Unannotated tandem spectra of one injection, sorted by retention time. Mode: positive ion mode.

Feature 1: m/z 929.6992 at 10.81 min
881.0330 9
861.2462 13
624.8442 10
617.5891 9
616.5852 34
615.5849 100
430.9125 34
420.8823 8
362.9352 11
337.1057 19
331.9749 8
268.9613 9
226.9509 74
158.9636 15

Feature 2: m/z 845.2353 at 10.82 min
843.5642 100
841.9097 22
841.5738 31
841.2449 24
823.2408 27
822.9077 61
822.5668 72
822.2354 60
821.9092 14
803.9042 14
803.2235 16
430.9140 15
362.9304 20
226.9528 56

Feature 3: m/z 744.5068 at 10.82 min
744.5017 87
741.4934 28
726.4814 29
726.1782 34
725.8425 37
725.5010 69
724.8154 19
540.9019 24
430.9350 20
265.9637 23
226.9539 100
200.9509 16
158.9651 21
150.1327 18

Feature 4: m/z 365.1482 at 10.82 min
363.2502 4
363.2114 6
362.2363 4
243.1045 4
231.0629 2
227.9598 5
226.9515 100
184.8895 3
162.9978 4
160.0035 3
159.9671 5
158.9649 69
158.9380 3
90.9766 88

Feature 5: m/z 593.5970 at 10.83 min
593.6046 75
591.8727 9
590.4136 11
556.8763 9
371.1963 9
328.3433 9
327.3363 30
311.3134 45
310.3113 100
309.3312 18
249.1569 11
226.9485 12
184.8881 17
158.9658 20

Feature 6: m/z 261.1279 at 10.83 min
261.1303 100
259.2860 2
245.1551 2
220.1304 3
206.1290 2
173.0606 6
159.0995 3
136.0823 4
122.0564 3
90.9778 5

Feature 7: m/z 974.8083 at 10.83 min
906.8315 8
838.8392 12
770.8489 11
702.8625 17
566.8867 18
498.8968 14
430.9102 11
430.8454 6
362.9283 22
294.9352 7
226.9517 100
226.8985 5
158.9625 9
90.9765 6

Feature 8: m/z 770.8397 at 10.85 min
751.0074 6
744.8406 10
634.8765 10
567.8853 7
566.8898 14
498.8998 35
498.8471 5
430.9127 29
362.9317 29
336.9323 5
294.9370 5
226.9509 100
162.9976 6
158.9629 30

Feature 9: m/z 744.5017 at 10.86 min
744.4980 100
742.9993 11
742.5186 11
742.4970 10
741.9977 13
741.5211 11
725.8331 39
725.4952 24
725.1505 23
724.8136 20
430.9164 12
226.9595 27
150.1292 16
135.0024 13

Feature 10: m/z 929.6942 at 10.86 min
907.6111 12
617.5862 15
616.5842 48
615.5823 100
498.9079 10
380.8368 10
365.1318 9
362.9281 9
337.1033 13
226.9515 59
216.9206 10
200.9548 8
173.0232 8
158.9650 23

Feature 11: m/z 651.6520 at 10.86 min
649.5490 8
649.4135 8
648.4484 24
648.4006 4
648.0959 8
515.8909 4
447.9056 8
379.9139 5
362.9431 5
338.1048 23
337.1050 100
226.9515 21
177.0135 4
158.9653 6

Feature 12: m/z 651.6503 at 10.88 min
649.5563 5
649.4325 8
649.1102 5
648.4467 11
447.9063 4
430.9153 5
381.1956 4
362.9259 10
338.1111 16
337.1041 100
297.2893 4
226.9516 16
158.9666 5
90.9775 5

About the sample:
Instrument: maXis
Sample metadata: run type: blank
Dataset: Danone fermentation study
Accession: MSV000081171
